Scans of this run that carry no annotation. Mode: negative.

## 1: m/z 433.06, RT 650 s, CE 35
**INTENSE (> 30 %)** 400.86 204.98
**MODERATE (5–30 %)** 414.84 401.96 206.02 172.90

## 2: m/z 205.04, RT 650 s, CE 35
**INTENSE (> 30 %)** 172.85 110.93
**MODERATE (5–30 %)** 142.92

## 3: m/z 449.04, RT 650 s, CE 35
**INTENSE (> 30 %)** 204.95
**MODERATE (5–30 %)** 416.77 330.86 212.86 205.94
**FAINT (≤ 5 %)** 401.89 172.93

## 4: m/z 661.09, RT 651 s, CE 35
**INTENSE (> 30 %)** 600.29 599.34 454.93
**MODERATE (5–30 %)** 601.38 432.98

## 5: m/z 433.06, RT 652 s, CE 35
**INTENSE (> 30 %)** 400.89 204.90
**MODERATE (5–30 %)** 414.98 205.87 172.85
**FAINT (≤ 5 %)** 402.00

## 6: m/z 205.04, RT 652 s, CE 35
**INTENSE (> 30 %)** 172.80 110.92
**MODERATE (5–30 %)** 142.87
**FAINT (≤ 5 %)** 173.93 111.98

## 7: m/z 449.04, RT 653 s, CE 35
**INTENSE (> 30 %)** 204.95
**MODERATE (5–30 %)** 416.92 402.75 401.83 330.84 205.99 173.02
**FAINT (≤ 5 %)** 416.04 213.01

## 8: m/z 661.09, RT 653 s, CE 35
**INTENSE (> 30 %)** 600.30 599.25 454.92
**MODERATE (5–30 %)** 601.31 432.99
**FAINT (≤ 5 %)** 455.98

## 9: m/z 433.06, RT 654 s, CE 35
**INTENSE (> 30 %)** 400.88 204.96
**MODERATE (5–30 %)** 401.96 206.02
**FAINT (≤ 5 %)** 347.93 173.05

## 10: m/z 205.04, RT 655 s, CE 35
**INTENSE (> 30 %)** 172.87 110.93
**MODERATE (5–30 %)** 142.97 111.95
**FAINT (≤ 5 %)** 173.94

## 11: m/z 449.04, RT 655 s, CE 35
**INTENSE (> 30 %)** 204.92
**MODERATE (5–30 %)** 416.93 402.90 401.93 330.90 213.01 205.95
**FAINT (≤ 5 %)** 404.94 172.95

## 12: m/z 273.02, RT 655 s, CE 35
**INTENSE (> 30 %)** 204.98
**MODERATE (5–30 %)** 240.84 206.07

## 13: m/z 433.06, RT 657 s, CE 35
**INTENSE (> 30 %)** 400.95 205.00
**MODERATE (5–30 %)** 401.88 348.82 347.80
**FAINT (≤ 5 %)** 414.77 370.91 206.02

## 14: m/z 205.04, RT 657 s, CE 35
**INTENSE (> 30 %)** 172.88 110.89
**MODERATE (5–30 %)** 142.95 112.01

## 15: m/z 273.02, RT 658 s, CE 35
**INTENSE (> 30 %)** 204.90
**MODERATE (5–30 %)** 240.92 205.96

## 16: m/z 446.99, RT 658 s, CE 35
**INTENSE (> 30 %)** 414.80 401.94 204.90
**MODERATE (5–30 %)** 415.76 402.75 400.80 399.63 390.98 388.94 384.80 379.92 378.76 307.03 206.04

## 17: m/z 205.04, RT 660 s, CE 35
**INTENSE (> 30 %)** 172.88 110.94
**MODERATE (5–30 %)** 142.92 112.01

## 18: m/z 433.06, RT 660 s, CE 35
**INTENSE (> 30 %)** 400.94 348.96 347.79 204.97
**MODERATE (5–30 %)** 402.01 389.01 387.80 386.95 385.97 364.82 304.15 207.08 206.07 190.97

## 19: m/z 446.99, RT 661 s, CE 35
**INTENSE (> 30 %)** 414.88 401.89 204.98
**MODERATE (5–30 %)** 428.37 415.89 402.85 400.86 399.99 380.00 378.81 362.94 306.87 304.95 172.90

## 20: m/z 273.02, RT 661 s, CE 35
**INTENSE (> 30 %)** 204.94
**MODERATE (5–30 %)** 240.90 226.84 205.92

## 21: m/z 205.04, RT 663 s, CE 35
**INTENSE (> 30 %)** 172.91 110.96
**MODERATE (5–30 %)** 143.02 111.97

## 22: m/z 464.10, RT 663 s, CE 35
**INTENSE (> 30 %)** 404.73 391.99
**MODERATE (5–30 %)** 418.85 416.73 414.10 406.89 405.92 393.00 340.09 205.03
**FAINT (≤ 5 %)** 286.80

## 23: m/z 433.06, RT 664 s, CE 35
**INTENSE (> 30 %)** 400.88 386.77 364.78 348.89 347.86 304.00 207.06 205.00
**MODERATE (5–30 %)** 390.06 389.10 387.85 385.75 365.76 191.01

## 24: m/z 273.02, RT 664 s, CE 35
**INTENSE (> 30 %)** 204.95
**MODERATE (5–30 %)** 240.92 228.77 226.89 205.88

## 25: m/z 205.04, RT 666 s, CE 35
**INTENSE (> 30 %)** 172.83 110.89
**MODERATE (5–30 %)** 143.01

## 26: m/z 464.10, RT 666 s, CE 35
**INTENSE (> 30 %)** 404.74 391.98
**MODERATE (5–30 %)** 418.72 416.94 414.05 406.80 405.81 393.10 378.65 358.11 340.07 205.06
**FAINT (≤ 5 %)** 419.77 286.73

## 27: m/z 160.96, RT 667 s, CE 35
**INTENSE (> 30 %)** 160.97 142.99 131.04 124.93 112.94
**MODERATE (5–30 %)** 144.00 116.01 100.91 96.90 88.97 59.01
**FAINT (≤ 5 %)** 141.27 133.89

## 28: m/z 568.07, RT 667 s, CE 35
**INTENSE (> 30 %)** 347.84
**MODERATE (5–30 %)** 523.67 522.72 521.88 520.81 510.85 500.76 484.59 483.75 482.69 432.65 346.88 304.19 207.07

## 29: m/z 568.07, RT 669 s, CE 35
**INTENSE (> 30 %)** 347.89
**MODERATE (5–30 %)** 523.70 522.61 521.71 520.63 510.86 508.73 500.73 483.57 482.68 346.69 303.90 218.94 206.96

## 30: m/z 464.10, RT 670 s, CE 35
**INTENSE (> 30 %)** 406.82 404.83 392.10
**MODERATE (5–30 %)** 418.91 417.81 416.77 405.82 394.93 392.97 379.80 378.76 358.07 340.15 220.93

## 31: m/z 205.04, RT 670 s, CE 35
**INTENSE (> 30 %)** 172.95 110.91
**MODERATE (5–30 %)** 161.04 159.90 158.95 142.97
**FAINT (≤ 5 %)** 111.96

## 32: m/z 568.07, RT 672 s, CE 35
**INTENSE (> 30 %)** 521.65 347.80
**MODERATE (5–30 %)** 549.90 523.76 522.72 520.85 500.83 499.75 498.88 484.78 304.16 219.08 206.97
**FAINT (≤ 5 %)** 551.04

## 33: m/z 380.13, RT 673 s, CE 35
**INTENSE (> 30 %)** 334.77 302.06 265.03
**MODERATE (5–30 %)** 362.87 362.08 360.95 336.76 333.94 332.90 322.91 308.11 303.14 301.13 294.96

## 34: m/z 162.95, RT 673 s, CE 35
**INTENSE (> 30 %)** 162.92
**MODERATE (5–30 %)** 147.06 145.07 144.04 131.81 127.03 125.88 124.89 118.97 102.04
**FAINT (≤ 5 %)** 134.88 127.91 99.03 70.76

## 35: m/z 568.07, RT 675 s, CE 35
**INTENSE (> 30 %)** 347.85
**MODERATE (5–30 %)** 549.86 524.72 522.92 521.72 520.63 500.84 499.92 480.59 432.80 415.91 304.00 218.93 207.05

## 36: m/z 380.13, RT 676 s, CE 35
**INTENSE (> 30 %)** 362.10 334.89 308.12 302.19 265.03
**MODERATE (5–30 %)** 363.16 360.97 336.88 336.09 334.04 332.98 322.77 303.04 146.06

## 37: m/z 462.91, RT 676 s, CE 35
**INTENSE (> 30 %)** 404.89 392.05
**MODERATE (5–30 %)** 444.68 418.74 417.86 416.83 415.66 406.04 403.80 394.89 380.05 372.00 286.97 218.80

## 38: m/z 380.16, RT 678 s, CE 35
**INTENSE (> 30 %)** 362.07 334.88 308.05 302.09 145.95
**MODERATE (5–30 %)** 363.07 336.80 335.79 334.26 332.95 322.79 320.84 303.17 265.04

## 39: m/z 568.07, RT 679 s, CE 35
**INTENSE (> 30 %)** 347.83 304.03
**MODERATE (5–30 %)** 522.78 521.77 520.98 519.76 508.97 500.85 498.62 484.54 432.72 346.45 322.51 207.07

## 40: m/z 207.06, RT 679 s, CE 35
**INTENSE (> 30 %)** 173.01 160.97
**MODERATE (5–30 %)** 174.11 162.91 161.95 73.92
**FAINT (≤ 5 %)** 163.96

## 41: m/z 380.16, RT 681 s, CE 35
**INTENSE (> 30 %)** 362.03 334.67 308.07 302.18 264.97 146.10
**MODERATE (5–30 %)** 363.02 360.71 336.85 333.01 322.81 303.06 290.05 242.76

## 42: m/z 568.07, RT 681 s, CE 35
**INTENSE (> 30 %)** 347.83
**MODERATE (5–30 %)** 524.65 523.63 522.48 521.70 520.64 510.97 500.92 499.92 498.60 482.80 304.22 207.13
**FAINT (≤ 5 %)** 530.77

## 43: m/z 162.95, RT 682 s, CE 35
**INTENSE (> 30 %)** 162.86
**MODERATE (5–30 %)** 146.96 126.88 124.93 119.96 118.92 96.77
**FAINT (≤ 5 %)** 130.82 122.03 120.92 114.67 102.23 94.80 80.63

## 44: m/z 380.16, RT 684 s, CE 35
**INTENSE (> 30 %)** 362.04 307.98 302.11 265.03 146.05
**MODERATE (5–30 %)** 363.10 336.98 334.88 334.26 332.94 322.69 320.95 310.70 303.07

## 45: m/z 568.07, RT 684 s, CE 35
**INTENSE (> 30 %)** 347.96
**MODERATE (5–30 %)** 524.96 523.58 522.76 521.82 520.71 500.53 451.03 415.82 349.04 347.30 328.79 304.09 207.10

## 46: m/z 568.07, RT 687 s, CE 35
**INTENSE (> 30 %)** 347.90
**MODERATE (5–30 %)** 533.89 524.81 522.57 521.78 520.74 508.90 500.82 498.76 484.89 483.98 303.90 206.98
**FAINT (≤ 5 %)** 455.75

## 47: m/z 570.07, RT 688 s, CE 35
**INTENSE (> 30 %)** 523.77 502.84 347.84
**MODERATE (5–30 %)** 525.99 524.85 522.63 501.81 500.73 486.77 484.84 416.61 348.90 304.17 206.91

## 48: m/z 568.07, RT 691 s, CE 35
**INTENSE (> 30 %)** 522.78 521.77 347.90
**MODERATE (5–30 %)** 524.88 523.86 520.78 508.79 501.01 499.90 498.84 415.80 349.06 304.04 206.97

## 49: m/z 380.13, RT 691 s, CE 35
**INTENSE (> 30 %)** 334.68 302.00 265.07
**MODERATE (5–30 %)** 362.17 360.83 336.80 332.91 323.00 320.85 310.87 308.11 303.03 218.93 146.09

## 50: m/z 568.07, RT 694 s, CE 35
**INTENSE (> 30 %)** 347.84
**MODERATE (5–30 %)** 522.28 521.59 520.65 500.86 484.65 433.03 348.83 304.22 218.85 206.98
**FAINT (≤ 5 %)** 523.00 509.01 498.81

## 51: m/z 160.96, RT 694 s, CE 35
**INTENSE (> 30 %)** 160.90 142.98 130.96 124.99 112.92 88.83
**MODERATE (5–30 %)** 144.14 129.92 125.87 116.87 114.86 101.05 98.02 72.97

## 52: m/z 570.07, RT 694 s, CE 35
**INTENSE (> 30 %)** 523.70 502.76 348.98 347.96
**MODERATE (5–30 %)** 526.65 524.71 522.74 510.71 501.80 500.57 484.63 347.28 304.25 207.07

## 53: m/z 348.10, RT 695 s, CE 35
**INTENSE (> 30 %)** 304.02 290.92 206.99
**MODERATE (5–30 %)** 304.98 292.94 292.30 208.02

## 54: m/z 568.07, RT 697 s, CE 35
**INTENSE (> 30 %)** 347.88
**MODERATE (5–30 %)** 523.70 522.61 521.47 520.45 500.29 499.10 484.00 476.77 348.89 304.05 206.98
**FAINT (≤ 5 %)** 501.13 450.02

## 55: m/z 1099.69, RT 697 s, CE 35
**INTENSE (> 30 %)** 1040.98
**MODERATE (5–30 %)** 1081.62 1080.97 1067.88 1052.15 1041.59 1031.28 1030.37 1023.62 970.63 946.93 857.11 692.36 596.67

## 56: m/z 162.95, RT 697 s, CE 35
**INTENSE (> 30 %)** 162.92 147.01
**MODERATE (5–30 %)** 126.91 120.01 119.01 116.91 99.88 92.82 72.00
**FAINT (≤ 5 %)** 134.91 125.02 120.78 101.90 85.04

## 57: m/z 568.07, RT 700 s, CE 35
**INTENSE (> 30 %)** 347.89
**MODERATE (5–30 %)** 523.60 522.65 521.80 520.65 508.70 500.70 499.81 498.64 482.62 347.28 322.89 304.08 206.97

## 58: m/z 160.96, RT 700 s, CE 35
**INTENSE (> 30 %)** 160.95 130.96 124.96 112.95
**MODERATE (5–30 %)** 143.02 132.85 116.96 100.88 96.93 88.85 84.94
**FAINT (≤ 5 %)** 120.07 72.68 69.16

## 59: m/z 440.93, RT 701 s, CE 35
**INTENSE (> 30 %)** 396.85 394.96 372.72 288.88 286.91 221.03 218.99
**MODERATE (5–30 %)** 422.68 397.83 395.94 373.73 356.87 220.11 160.97

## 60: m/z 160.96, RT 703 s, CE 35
**INTENSE (> 30 %)** 160.95 143.00 130.95 124.82 112.98
**MODERATE (5–30 %)** 141.04 133.01 126.83 125.49 117.08 116.27 114.82 100.86 96.82

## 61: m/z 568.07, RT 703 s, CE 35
**INTENSE (> 30 %)** 347.91
**MODERATE (5–30 %)** 522.80 521.71 520.78 510.88 500.69 498.85 483.83 304.12 207.16
**FAINT (≤ 5 %)** 524.61 484.61 482.87

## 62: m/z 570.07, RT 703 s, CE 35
**INTENSE (> 30 %)** 523.70 522.58 347.87
**MODERATE (5–30 %)** 526.75 525.82 524.69 502.96 502.15 500.78 484.66 416.50 348.98 303.96 207.02

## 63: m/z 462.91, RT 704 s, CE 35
**INTENSE (> 30 %)** 404.84
**MODERATE (5–30 %)** 432.06 418.84 416.79 415.89 405.76 403.79 379.12 287.04 220.93 218.97
**FAINT (≤ 5 %)** 417.64 160.94

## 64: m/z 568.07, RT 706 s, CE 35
**INTENSE (> 30 %)** 520.62 347.86
**MODERATE (5–30 %)** 549.60 523.74 522.74 521.74 510.88 499.85 498.79 483.88 403.05 401.57 304.09 206.94

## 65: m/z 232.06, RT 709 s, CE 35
**INTENSE (> 30 %)** 163.98
**MODERATE (5–30 %)** 165.07

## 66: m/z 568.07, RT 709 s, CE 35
**INTENSE (> 30 %)** 521.90 521.01 347.84
**MODERATE (5–30 %)** 550.08 524.76 523.89 522.84 499.23 483.89 403.02 401.93 304.14 294.21 206.90

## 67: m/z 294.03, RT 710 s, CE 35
**INTENSE (> 30 %)** 173.88 163.98 155.83
**MODERATE (5–30 %)** 250.83 248.85 227.89 220.89 218.90 156.89 147.03 127.88
**FAINT (≤ 5 %)** 162.94 113.02 111.90

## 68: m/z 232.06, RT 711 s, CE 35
**INTENSE (> 30 %)** 163.98
**MODERATE (5–30 %)** 165.00

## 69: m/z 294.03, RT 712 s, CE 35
**INTENSE (> 30 %)** 173.83 163.99 155.95
**MODERATE (5–30 %)** 250.94 248.82 220.93 218.92 175.03 165.06 162.92 147.01 127.94
**FAINT (≤ 5 %)** 246.92 111.93

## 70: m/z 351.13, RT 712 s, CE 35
**INTENSE (> 30 %)** 164.00
**MODERATE (5–30 %)** 305.99 303.95 292.75 283.96 262.03 209.00 165.00 147.08
**FAINT (≤ 5 %)** 304.91 293.89

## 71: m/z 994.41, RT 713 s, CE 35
**INTENSE (> 30 %)** 727.87 710.00 668.15
**MODERATE (5–30 %)** 829.75 828.83 828.18 728.91 625.75 524.83 507.01
**FAINT (≤ 5 %)** 947.71 946.73

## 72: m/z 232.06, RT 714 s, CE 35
**INTENSE (> 30 %)** 164.01
**MODERATE (5–30 %)** 165.02

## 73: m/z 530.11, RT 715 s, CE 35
**INTENSE (> 30 %)** 511.93 305.99
**MODERATE (5–30 %)** 513.00 484.73 483.82 482.68 469.12 468.12 462.85 460.72 307.04 271.99 254.11 223.04

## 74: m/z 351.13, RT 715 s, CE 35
**INTENSE (> 30 %)** 292.79 164.02
**MODERATE (5–30 %)** 305.95 305.29 304.05 294.84 291.99 291.19 283.93 262.07 208.98 165.04 147.05
**FAINT (≤ 5 %)** 189.04

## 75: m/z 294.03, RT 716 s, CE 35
**INTENSE (> 30 %)** 173.93 164.00 155.92
**MODERATE (5–30 %)** 250.79 248.90 220.96 219.00 165.03 162.89 156.93 146.96 127.85 112.93 111.96

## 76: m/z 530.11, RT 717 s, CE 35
**INTENSE (> 30 %)** 511.99 306.00
**MODERATE (5–30 %)** 513.04 483.85 469.05 468.10 462.80 460.82 307.02 271.93 253.99 223.01
**FAINT (≤ 5 %)** 484.84 483.09

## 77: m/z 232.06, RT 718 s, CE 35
**INTENSE (> 30 %)** 163.99
**MODERATE (5–30 %)** 165.05

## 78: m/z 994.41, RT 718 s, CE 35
**INTENSE (> 30 %)** 727.89 710.04
**MODERATE (5–30 %)** 946.66 829.05 828.33 709.38 669.00 668.09 524.85

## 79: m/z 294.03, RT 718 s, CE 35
**INTENSE (> 30 %)** 173.83 164.02 155.97
**MODERATE (5–30 %)** 275.85 250.86 248.86 247.99 230.01 220.95 218.88 162.97 127.90 112.93 111.97

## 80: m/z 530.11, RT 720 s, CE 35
**INTENSE (> 30 %)** 511.96 468.11 306.13
**MODERATE (5–30 %)** 512.99 484.74 483.82 482.73 462.98 462.26 460.80 307.05 271.97 256.99 222.99

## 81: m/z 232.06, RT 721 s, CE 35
**INTENSE (> 30 %)** 163.97
**MODERATE (5–30 %)** 164.99

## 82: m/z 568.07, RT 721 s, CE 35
**INTENSE (> 30 %)** 521.81 347.81
**MODERATE (5–30 %)** 549.96 548.63 522.81 520.82 508.83 500.89 500.04 498.83 403.05 344.11 304.14 207.05

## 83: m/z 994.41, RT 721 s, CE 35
**INTENSE (> 30 %)** 828.59 727.83 709.91 668.22
**MODERATE (5–30 %)** 971.08 947.43 946.05 907.72 827.74 814.32 728.90 711.16 524.85 506.88

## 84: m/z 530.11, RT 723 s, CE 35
**INTENSE (> 30 %)** 511.87 460.75 306.12
**MODERATE (5–30 %)** 513.00 484.70 483.81 482.84 468.07 462.87 461.89 445.88 444.83 348.96 307.16

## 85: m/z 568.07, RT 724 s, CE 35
**INTENSE (> 30 %)** 520.59 347.92
**MODERATE (5–30 %)** 550.31 523.88 522.74 521.64 500.84 499.92 484.34 348.98 304.07 219.02 218.15 207.15

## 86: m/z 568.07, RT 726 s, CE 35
**INTENSE (> 30 %)** 347.77
**MODERATE (5–30 %)** 523.74 522.73 521.61 520.71 510.83 508.35 500.71 499.92 498.65 304.03 207.05
**FAINT (≤ 5 %)** 416.11 348.92

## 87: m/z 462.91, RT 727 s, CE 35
**INTENSE (> 30 %)** 404.78
**MODERATE (5–30 %)** 442.98 418.98 418.00 416.91 415.95 405.92 404.07 378.85 286.89 220.99
**FAINT (≤ 5 %)** 395.12 377.75

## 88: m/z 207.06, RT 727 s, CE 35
**INTENSE (> 30 %)** 172.99 161.03
**MODERATE (5–30 %)** 174.04 163.97 162.95 162.09 73.88

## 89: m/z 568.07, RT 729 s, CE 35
**INTENSE (> 30 %)** 347.89
**MODERATE (5–30 %)** 522.63 521.83 520.74 508.73 500.80 498.81 484.55 482.71 349.05 304.03 218.87 218.07 206.89

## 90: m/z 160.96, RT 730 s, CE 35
**INTENSE (> 30 %)** 160.95 131.00 124.97 113.07
**MODERATE (5–30 %)** 142.92 141.95 132.79 131.96 100.89 96.95 88.94 86.92 73.06 70.88

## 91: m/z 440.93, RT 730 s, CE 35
**INTENSE (> 30 %)** 394.79 372.88 288.86 286.89 220.87 218.88 218.24
**MODERATE (5–30 %)** 396.60 395.64 393.73 373.81 356.85 219.90 161.01
